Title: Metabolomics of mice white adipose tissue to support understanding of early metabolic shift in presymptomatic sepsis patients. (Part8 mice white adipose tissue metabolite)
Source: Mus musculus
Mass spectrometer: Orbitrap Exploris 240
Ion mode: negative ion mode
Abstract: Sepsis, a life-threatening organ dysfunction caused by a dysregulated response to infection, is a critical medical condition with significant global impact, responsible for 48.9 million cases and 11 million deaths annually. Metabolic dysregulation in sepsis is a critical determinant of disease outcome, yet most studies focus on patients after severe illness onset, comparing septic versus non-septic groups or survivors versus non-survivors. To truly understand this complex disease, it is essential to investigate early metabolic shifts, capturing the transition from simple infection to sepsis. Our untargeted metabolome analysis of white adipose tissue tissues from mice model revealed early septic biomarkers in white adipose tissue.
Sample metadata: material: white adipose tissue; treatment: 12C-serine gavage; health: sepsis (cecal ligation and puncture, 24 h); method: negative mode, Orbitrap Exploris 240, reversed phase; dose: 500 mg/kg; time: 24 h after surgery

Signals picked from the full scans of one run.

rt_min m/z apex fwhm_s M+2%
9.15 455.188 4.8e4 12 -
9.15 766.695 3.7e4 5 -
9.15 174.865 3.3e4 13 -
9.15 793.691 3.1e4 5 -
9.15 519.779 2.8e4 3 -
9.15 290.890 2.8e4 25 -
9.16 672.780 4.0e4 8 -
9.16 410.812 3.2e4 23 -
9.16 274.960 3.0e4 9 -
9.17 474.193 3.6e4 16 -
9.17 158.939 3.5e4 22 -
9.17 338.873 3.0e4 7 -
9.17 187.097 2.7e4 5 -
9.18 241.914 5.8e4 25 -
9.18 183.856 5.7e4 24 -
9.18 237.873 5.0e4 22 -
9.18 127.942 4.2e4 14 -
9.18 83.931 4.0e4 11 -
9.18 176.949 3.8e4 5 -
9.18 285.853 3.7e4 6 -
9.18 398.887 3.2e4 16 -
9.18 119.033 3.1e4 14 -
9.18 171.947 3.1e4 3 -
9.18 89.941 2.9e4 6 -
9.19 506.205 1.2e5 4 -
9.19 102.933 7.5e4 7 -
9.19 635.144 6.3e4 3 -
9.19 271.228 5.2e4 5 -
9.19 544.819 4.2e4 37 -
9.19 325.907 4.0e4 19 -
9.19 126.874 3.9e4 12 -
9.19 293.179 3.8e4 3 -
9.19 522.777 3.1e4 3 -
9.19 321.872 3.0e4 13 -
9.19 673.742 3.0e4 8 -
9.20 557.202 1.1e5 4 -
9.20 567.158 7.9e4 3 -
9.20 212.921 4.5e4 20 -
9.20 156.895 4.1e4 23 -
9.20 171.879 4.1e4 7 -
9.20 271.874 3.5e4 6 -
9.20 594.838 3.3e4 5 -
9.20 181.907 3.2e4 11 -
9.20 482.205 3.0e4 3 -
9.20 394.818 2.9e4 5 -
9.20 515.823 2.7e4 3 -
9.21 406.121 4.4e4 8 -
9.21 416.151 4.2e4 7 -
9.21 215.862 3.1e4 9 -
9.21 463.890 2.9e4 3 -
9.22 489.825 4.1e4 29 -
9.22 141.868 3.6e4 11 -
9.22 87.925 3.4e4 14 -
9.22 355.849 3.2e4 5 -
9.22 256.921 3.1e4 17 -
9.23 426.829 4.0e4 10 -
9.23 557.813 3.9e4 5 -
9.23 539.825 3.9e4 18 -
9.25 257.920 4.9e4 117 -
9.25 324.908 4.4e4 20 -
9.25 124.891 3.9e4 14 -
9.25 256.867 3.8e4 20 -
9.25 191.946 3.5e4 11 -
9.25 221.842 3.3e4 41 -
9.26 482.100 4.0e4 4 -
9.26 346.863 3.8e4 9 -
9.27 373.204 1.1e5 4 -
9.27 480.103 1.1e5 4 -
9.27 431.107 8.1e4 4 -
9.27 510.133 7.9e4 4 -
9.27 472.071 4.6e4 3 -
9.27 490.132 4.5e4 3 -
9.27 461.179 4.4e4 4 -
9.27 573.789 3.9e4 31 -
9.28 699.962 1.1e5 4 -
9.28 418.130 1.0e5 4 -
9.28 219.952 1.0e5 6 -
9.28 520.162 8.0e4 5 -
9.28 434.049 7.2e4 3 -
9.28 402.066 6.7e4 3 -
9.28 470.074 6.3e4 3 -
9.28 436.046 5.3e4 3 -
9.28 564.060 4.8e4 3 -
9.28 447.093 4.7e4 3 -
9.28 174.926 3.8e4 4 -
9.29 701.961 5.2e4 3 -
9.29 477.778 3.8e4 9 -
9.29 479.106 3.3e4 3 -
9.29 141.936 3.2e4 11 -
9.30 102.934 9.8e4 7 -
9.30 112.988 4.7e4 4 -
9.30 276.896 3.1e4 14 -
9.30 330.827 2.9e4 5 -
9.30 305.910 2.8e4 14 -
9.30 314.848 2.8e4 3 -
9.30 319.890 2.6e4 7 -
9.31 309.857 4.0e4 11 -
9.31 630.764 3.0e4 6 -
9.31 538.826 3.0e4 7 -
9.32 179.903 3.1e4 4 -
9.33 371.292 8.0e4 3 -
9.33 394.817 3.9e4 5 -
9.33 608.736 3.4e4 7 -
9.33 285.908 2.6e4 5 -
9.34 384.873 5.0e4 14 -
9.34 452.923 4.2e4 70 -
9.34 756.740 4.0e4 18 -
9.34 347.841 3.2e4 5 -
9.34 602.766 3.2e4 7 -
9.34 483.792 3.0e4 9 -
9.34 176.949 2.7e4 5 -
9.36 669.749 4.1e4 34 -
9.36 594.838 3.5e4 5 -
9.37 672.780 3.2e4 10 -
9.37 233.890 3.2e4 37 -
9.37 365.884 3.2e4 19 -
9.37 318.872 3.1e4 11 -
9.37 182.902 2.9e4 9 -
9.37 532.788 2.9e4 6 -
9.38 294.954 5.5e4 12 -
9.38 517.779 3.9e4 31 -
9.38 444.879 3.9e4 9 -
9.38 611.718 3.0e4 10 -
9.39 678.796 3.0e4 4 -
9.40 390.872 4.4e4 36 -
9.40 576.862 4.1e4 21 -
9.40 563.199 3.5e4 9 -
9.40 535.807 2.8e4 9 -
9.40 348.839 2.6e4 9 -
9.41 102.933 7.9e4 4 -
9.41 530.188 4.3e4 9 -
9.42 515.301 5.5e4 8 -
9.42 288.937 3.5e4 39 -
9.43 457.297 1.2e5 9 -
9.43 361.167 8.0e4 3 -
9.43 407.879 3.8e4 31 -
9.43 191.929 3.4e4 5 -
9.43 171.947 3.4e4 5 -
9.44 564.197 1.1e5 12 -
9.44 518.143 1.0e5 8 -
9.44 486.159 8.0e4 7 -
9.44 520.140 8.0e4 10 -
9.44 570.211 7.5e4 10 -
9.44 378.157 7.4e4 3 -
9.44 560.183 5.6e4 11 -
9.44 158.939 5.4e4 16 -
9.44 536.204 5.1e4 10 -
9.44 541.149 4.6e4 8 -
9.44 384.874 4.4e4 14 -
9.44 141.936 4.3e4 10 -
9.44 490.200 4.3e4 9 -
9.44 127.942 4.0e4 3 -
9.44 189.940 3.4e4 16 -
9.44 174.951 3.3e4 14 -
9.44 455.188 2.9e4 5 -
9.44 131.944 2.7e4 6 -
9.44 202.929 2.7e4 15 -
9.45 223.901 1.2e5 72 -
9.45 648.154 7.4e4 10 -
9.45 675.078 7.3e4 7 -
9.45 473.270 5.2e4 10 -
9.45 199.887 5.2e4 195 -
9.45 289.895 4.8e4 281 -
9.45 480.171 4.1e4 9 -
9.45 305.870 3.7e4 6 -
9.45 302.874 3.7e4 28 -
9.45 527.185 3.6e4 9 -
9.45 528.186 3.5e4 10 -
9.45 404.954 3.5e4 10 -
9.45 766.696 3.1e4 10 -
9.45 186.934 2.7e4 4 -
9.46 461.159 1.2e5 6 -
9.46 410.162 1.1e5 5 -
9.46 784.056 1.1e5 10 49
9.46 219.951 1.1e5 45 -
9.46 539.102 9.5e4 7 -
9.46 607.090 7.9e4 7 -
9.46 554.168 6.6e4 11 78
9.46 531.187 6.6e4 10 -
9.46 529.186 5.5e4 10 -
9.46 545.273 5.0e4 14 -
9.46 402.867 4.9e4 66 -
9.46 519.214 4.3e4 9 -
9.46 126.905 4.2e4 10 -
9.46 178.904 4.1e4 85 -
9.46 117.000 3.9e4 20 -
9.46 512.118 3.6e4 3 -
9.46 343.893 3.5e4 39 -
9.46 214.880 3.4e4 3 -
9.46 811.074 2.8e4 9 -
9.48 471.115 1.2e5 7 -
9.48 529.147 6.7e4 7 -
9.48 574.226 4.9e4 9 -
9.48 624.707 4.7e4 41 -
9.48 792.089 4.1e4 5 -
9.48 456.302 4.0e4 7 -
9.48 309.174 3.1e4 16 -
9.48 174.865 2.8e4 14 -
9.48 606.787 2.6e4 10 -
9.49 666.060 7.0e4 5 -
9.49 498.785 4.9e4 14 -
9.49 306.908 4.0e4 23 -
9.49 518.831 3.3e4 12 -
9.49 673.742 2.9e4 16 -
9.50 488.778 3.7e4 10 -
9.51 228.897 3.3e4 8 -
9.51 519.778 3.1e4 5 -
9.51 530.792 3.0e4 6 -
9.52 556.720 3.8e4 49 -
9.52 321.872 3.4e4 12 -
9.53 338.874 4.6e4 26 -
9.53 147.942 3.8e4 47 -
9.53 690.749 3.4e4 14 -
9.54 231.871 4.2e4 35 -
9.54 744.784 3.5e4 7 -
9.55 672.780 4.2e4 16 -
9.55 204.897 4.0e4 13 -
9.55 248.922 3.1e4 4 -
9.56 384.935 5.6e4 207 -
9.56 624.754 5.0e4 16 -
9.56 330.827 3.1e4 5 -
9.56 394.818 3.0e4 8 -
9.57 598.780 3.4e4 7 -
9.58 661.384 8.0e4 3 -
9.58 114.949 3.2e4 11 -
9.58 134.988 3.2e4 10 -
9.58 679.705 3.0e4 12 -
9.58 451.808 2.9e4 10 -
9.58 477.778 2.8e4 10 -
9.60 462.878 9.4e4 14 -
9.60 89.941 3.7e4 13 -
9.60 538.826 2.8e4 7 -
9.60 141.868 2.6e4 5 -
9.60 189.940 2.6e4 9 -
9.61 128.871 2.7e4 7 -
9.62 191.932 5.9e4 21 -
9.62 496.790 4.7e4 20 -
9.62 251.938 4.1e4 28 -
9.62 209.919 3.7e4 11 -
9.62 186.934 3.2e4 21 -
9.62 298.156 2.6e4 3 -
9.63 102.934 8.4e4 12 -
9.63 705.411 5.0e4 3 -
9.63 472.073 4.5e4 3 -
9.63 214.880 3.4e4 7 -
9.63 790.697 3.0e4 5 -
9.63 227.887 2.9e4 25 -
9.63 171.947 2.8e4 20 -
9.64 212.921 5.6e4 47 -
9.64 539.102 5.6e4 3 -
9.64 407.879 4.1e4 24 -
9.64 276.896 3.6e4 27 -
9.64 357.922 3.3e4 12 -
9.64 398.887 3.0e4 23 -
9.64 305.910 2.9e4 7 -
9.65 121.923 4.1e4 43 -
9.65 251.914 3.2e4 9 -
9.65 117.000 2.7e4 15 -
9.65 209.929 2.6e4 5 -
9.66 256.867 4.1e4 44 -
9.66 678.796 3.6e4 23 -
9.66 285.853 3.4e4 14 -
9.66 154.974 3.3e4 6 -
9.66 320.834 3.1e4 9 -
9.66 248.922 2.9e4 15 -
9.66 493.819 2.6e4 10 -
9.67 463.890 3.7e4 22 -
9.67 608.736 3.5e4 12 -
9.67 131.944 3.1e4 15 -
9.67 174.951 3.0e4 7 -
9.67 347.841 3.0e4 8 -
9.67 236.879 2.8e4 11 -
9.67 402.851 2.7e4 5 -
9.67 181.908 2.6e4 6 -
9.68 284.878 3.1e4 7 -
9.68 260.902 3.1e4 5 -
9.68 582.881 2.8e4 10 -
9.68 602.766 2.8e4 6 -
9.68 216.870 2.6e4 5 -
9.69 446.089 5.9e4 4 -
9.69 318.798 5.2e4 153 -
9.69 519.778 3.7e4 9 -
9.69 464.880 3.3e4 7 -
9.70 130.939 2.8e4 9 -
9.72 261.881 3.0e4 5 -
9.73 264.889 3.0e4 6 -
9.73 790.695 2.6e4 3 -
9.74 330.899 4.2e4 34 -
9.74 204.974 3.0e4 9 -
9.74 136.906 2.9e4 9 -
9.74 189.889 2.7e4 9 -
9.75 538.801 3.3e4 24 -
9.76 541.824 4.4e4 101 -
9.76 744.784 3.3e4 15 -
9.76 756.740 3.2e4 14 -
9.76 860.677 3.1e4 8 -
9.76 557.814 3.0e4 10 -
9.76 539.825 2.9e4 17 -
9.77 209.923 7.8e4 64 -
9.77 174.926 5.7e4 29 -
9.77 271.874 5.1e4 26 -
9.77 147.947 4.2e4 18 -
9.77 251.915 2.9e4 13 -
9.77 553.877 2.9e4 4 -
9.77 147.935 2.7e4 6 -
9.77 778.710 2.7e4 7 -
9.78 102.934 8.3e4 8 -
9.78 302.874 4.6e4 32 -
9.78 594.838 3.9e4 23 -
9.78 403.849 3.9e4 70 -
9.78 223.951 3.7e4 26 -
9.78 256.921 3.5e4 34 -
9.78 417.849 3.5e4 13 -
9.78 355.849 3.3e4 28 -
9.78 621.766 2.9e4 14 -
9.78 209.929 2.8e4 9 -
9.79 325.907 3.6e4 45 -
9.79 611.717 3.6e4 5 -
9.79 450.842 3.3e4 7 -
9.79 507.876 3.2e4 28 -
9.79 191.946 3.1e4 9 -
9.79 608.734 2.9e4 4 -
9.79 339.859 2.6e4 9 -
9.80 219.951 8.9e4 10 -
9.80 344.864 3.6e4 13 -
9.80 324.908 3.3e4 7 -
9.80 320.834 3.3e4 4 -
9.80 519.778 3.2e4 5 -
9.80 119.033 3.2e4 32 -
9.80 477.778 3.1e4 8 -
9.80 495.792 2.6e4 7 -
9.81 274.960 3.9e4 32 -
9.81 414.851 3.8e4 33 -
9.81 617.768 3.7e4 34 -
9.81 616.768 3.4e4 14 -
9.81 394.818 3.3e4 39 -
9.83 494.816 3.0e4 8 -
9.83 112.988 3.0e4 7 -
9.83 246.908 2.7e4 5 -
9.83 330.827 2.6e4 14 -
9.83 128.871 2.6e4 10 -
9.84 358.841 5.0e4 93 -
9.84 515.823 3.9e4 34 -
9.84 305.870 3.1e4 9 -
9.84 790.696 3.1e4 3 -
9.84 454.135 2.7e4 7 -
9.85 83.931 4.2e4 17 -
9.85 530.792 4.0e4 38 -
9.85 142.929 3.2e4 4 -
9.85 333.865 2.7e4 15 -
9.86 468.816 4.0e4 28 -
9.86 262.858 3.8e4 10 -
9.86 182.902 3.6e4 22 -
9.86 130.984 3.3e4 10 -
9.86 176.949 3.2e4 26 -
9.87 221.843 3.6e4 5 -
9.87 348.839 3.5e4 33 -
9.87 372.899 3.3e4 7 -
9.87 522.777 2.9e4 11 -
9.88 748.723 4.4e4 11 -
9.88 159.008 3.2e4 12 -
9.88 126.905 2.7e4 15 -
9.89 102.934 7.1e4 3 -
9.89 318.872 3.1e4 13 -
9.89 189.940 2.9e4 10 -
9.89 146.943 2.8e4 7 -
9.89 290.890 2.7e4 6 -
9.90 535.807 3.1e4 4 -
9.90 392.894 3.1e4 8 -
9.90 228.897 2.7e4 7 -
9.90 365.884 2.6e4 18 -
9.91 223.901 1.2e5 5 -
9.91 308.864 4.1e4 15 -
9.91 263.866 3.9e4 11 -
9.91 314.848 3.2e4 9 -
9.91 136.906 2.8e4 6 -
9.91 89.005 2.7e4 5 -
9.91 579.812 2.6e4 5 -
9.92 124.891 4.2e4 13 -
9.92 517.779 3.7e4 13 -
9.92 180.919 3.7e4 7 -
9.92 778.710 3.1e4 6 -
9.92 480.793 2.9e4 5 -
9.92 134.988 2.6e4 5 -
9.94 462.878 9.3e4 18 -
9.94 102.934 7.5e4 3 -
9.94 816.713 3.6e4 6 -
9.94 608.735 2.7e4 6 -
9.95 219.950 8.1e4 8 -
9.95 283.856 5.0e4 34 -
9.95 766.695 4.6e4 24 -
9.95 426.829 4.2e4 34 -
9.95 390.873 3.9e4 26 -
9.95 483.792 3.7e4 13 -
9.95 191.937 3.0e4 5 -
9.95 162.933 3.0e4 12 -
9.95 472.812 3.0e4 6 -
9.96 498.785 4.3e4 7 -
9.96 481.793 2.7e4 5 -
9.98 321.872 3.1e4 10 -
